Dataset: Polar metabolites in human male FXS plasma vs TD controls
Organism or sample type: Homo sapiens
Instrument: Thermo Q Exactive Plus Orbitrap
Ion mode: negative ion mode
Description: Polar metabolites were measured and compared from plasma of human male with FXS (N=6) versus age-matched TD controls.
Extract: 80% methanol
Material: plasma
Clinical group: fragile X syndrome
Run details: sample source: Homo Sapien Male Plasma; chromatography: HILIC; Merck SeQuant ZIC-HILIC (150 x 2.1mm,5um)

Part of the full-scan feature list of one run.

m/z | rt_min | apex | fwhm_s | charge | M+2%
310.902 | 9.87 | 1.2e6 | 83 | - | -
135.029 | 9.89 | 4.5e6 | 13 | 1 | -
109.039 | 9.89 | 2.3e6 | 22 | 1 | -
145.051 | 9.89 | 2.3e6 | 19 | 1 | -
92.024 | 9.89 | 8.6e5 | 16 | - | -
94.979 | 9.92 | 2.6e7 | 9 | - | -
95.979 | 9.92 | 1.4e6 | 7 | - | -
76.969 | 9.97 | 6.8e6 | 17 | - | -
83.024 | 9.97 | 1.5e6 | 22 | - | -
131.034 | 9.97 | 1.4e6 | 12 | 1 | -
82.028 | 9.97 | 8.8e5 | 20 | - | -
121.040 | 9.97 | 8.4e5 | 17 | - | -
128.034 | 9.99 | 1.2e6 | 13 | - | -
106.040 | 10.04 | 8.1e6 | 24 | 1 | 4
107.035 | 10.04 | 5.8e6 | 24 | 1 | -
132.056 | 10.04 | 2.5e6 | 12 | 1 | -
121.051 | 10.04 | 1.2e6 | 19 | - | -
91.029 | 10.04 | 1.2e6 | 17 | - | -
122.035 | 10.04 | 1.1e6 | 23 | - | -
148.051 | 10.04 | 1.1e6 | 24 | - | -
118.040 | 10.04 | 1.1e6 | 24 | - | -
134.035 | 10.04 | 9.4e5 | 24 | - | -
163.061 | 10.04 | 8.7e5 | 32 | - | -
157.051 | 10.04 | 8.4e5 | 24 | - | -
94.979 | 10.06 | 2.6e7 | 12 | - | -
125.023 | 10.16 | 1.1e6 | 75 | - | -
109.039 | 10.21 | 1.9e6 | 6 | - | -
131.034 | 10.21 | 9.7e5 | 16 | - | -
122.035 | 10.21 | 9.1e5 | 9 | - | -
94.979 | 10.23 | 2.5e7 | 13 | - | -
76.969 | 10.23 | 6.7e6 | 9 | - | -
343.995 | 10.25 | 1.0e6 | 3 | 1 | -
133.013 | 10.35 | 1.6e6 | 14 | - | -
199.969 | 10.37 | 3.4e6 | 13 | 1 | 8
128.034 | 10.37 | 1.2e6 | 9 | - | -
132.056 | 10.37 | 1.0e6 | 12 | - | -
94.979 | 10.42 | 2.4e7 | 9 | - | -
95.979 | 10.47 | 1.2e6 | 7 | - | -
76.969 | 10.52 | 6.6e6 | 14 | - | -
128.034 | 10.52 | 1.1e6 | 14 | - | -
95.979 | 10.57 | 1.3e6 | 4 | - | -
94.979 | 10.61 | 2.4e7 | 10 | - | -
83.024 | 10.64 | 8.3e5 | 17 | - | -
107.035 | 10.66 | 3.5e6 | 29 | - | -
132.056 | 10.66 | 1.6e6 | 12 | - | -
94.979 | 10.71 | 2.3e7 | 12 | - | -
76.969 | 10.71 | 6.3e6 | 13 | - | -
96.959 | 10.71 | 2.7e6 | 4 | - | -
88.987 | 10.71 | 1.5e6 | 9 | - | -
95.979 | 10.71 | 1.2e6 | 16 | - | -
161.045 | 10.73 | 2.7e6 | 12 | - | -
133.013 | 10.73 | 1.4e6 | 13 | - | -
406.903 | 10.74 | 1.5e6 | 7 | 1 | 14
351.057 | 10.76 | 1.4e6 | 6 | 1 | 3
135.944 | 10.76 | 8.3e5 | 7 | - | -
109.039 | 10.78 | 1.3e6 | 9 | - | -
252.915 | 10.79 | 5.1e6 | 12 | - | -
96.959 | 10.85 | 9.0e7 | 10 | 1 | 5
174.936 | 10.85 | 1.4e7 | 9 | - | -
194.927 | 10.85 | 1.1e7 | 10 | - | -
175.936 | 10.85 | 8.8e5 | 9 | - | -
176.933 | 10.85 | 8.3e5 | 10 | - | -
133.013 | 10.88 | 1.7e6 | 6 | - | -
216.909 | 10.88 | 1.2e6 | 13 | - | -
196.923 | 10.88 | 1.1e6 | 10 | - | -
76.969 | 10.90 | 5.4e6 | 10 | - | -
129.018 | 10.93 | 3.5e6 | 6 | - | -
372.971 | 10.97 | 8.6e5 | 5 | 1 | 5
191.019 | 11.00 | 4.4e7 | 13 | 1 | 1
106.040 | 11.00 | 7.7e6 | 26 | - | -
111.007 | 11.00 | 6.7e6 | 13 | 1 | -
173.008 | 11.00 | 6.6e6 | 12 | 1 | 2
107.035 | 11.00 | 4.9e6 | 26 | - | -
85.028 | 11.00 | 2.2e6 | 10 | 1 | -
145.051 | 11.00 | 2.0e6 | 7 | 1 | -
132.056 | 11.00 | 1.8e6 | 13 | - | -
83.024 | 11.00 | 1.4e6 | 7 | - | -
122.035 | 11.00 | 1.1e6 | 23 | - | -
131.034 | 11.00 | 1.0e6 | 13 | - | -
91.029 | 11.00 | 1.0e6 | 26 | 1 | -
148.051 | 11.00 | 9.4e5 | 7 | - | -
134.035 | 11.00 | 9.3e5 | 7 | - | -
157.051 | 11.00 | 8.7e5 | 25 | - | -
87.007 | 11.00 | 8.7e5 | 7 | - | -
94.979 | 11.05 | 2.3e7 | 13 | - | -
109.039 | 11.12 | 1.4e6 | 7 | - | -
134.046 | 11.19 | 5.0e6 | 17 | - | -
132.056 | 11.19 | 1.8e6 | 6 | - | -
131.035 | 11.22 | 9.7e5 | 7 | - | -
76.969 | 11.24 | 6.1e6 | 10 | - | -
132.056 | 11.26 | 1.6e6 | 4 | - | -
96.976 | 11.26 | 8.4e5 | 35 | - | -
109.039 | 11.29 | 1.8e6 | 12 | - | -
131.034 | 11.29 | 1.0e6 | 13 | 1 | -
161.045 | 11.31 | 2.9e6 | 35 | - | -
95.979 | 11.31 | 1.2e6 | 17 | - | -
172.957 | 11.34 | 1.3e7 | 22 | - | -
128.034 | 11.38 | 1.0e6 | 17 | - | -
131.081 | 11.50 | 2.6e6 | 20 | 1 | -
94.979 | 11.53 | 2.5e7 | 10 | 1 | -
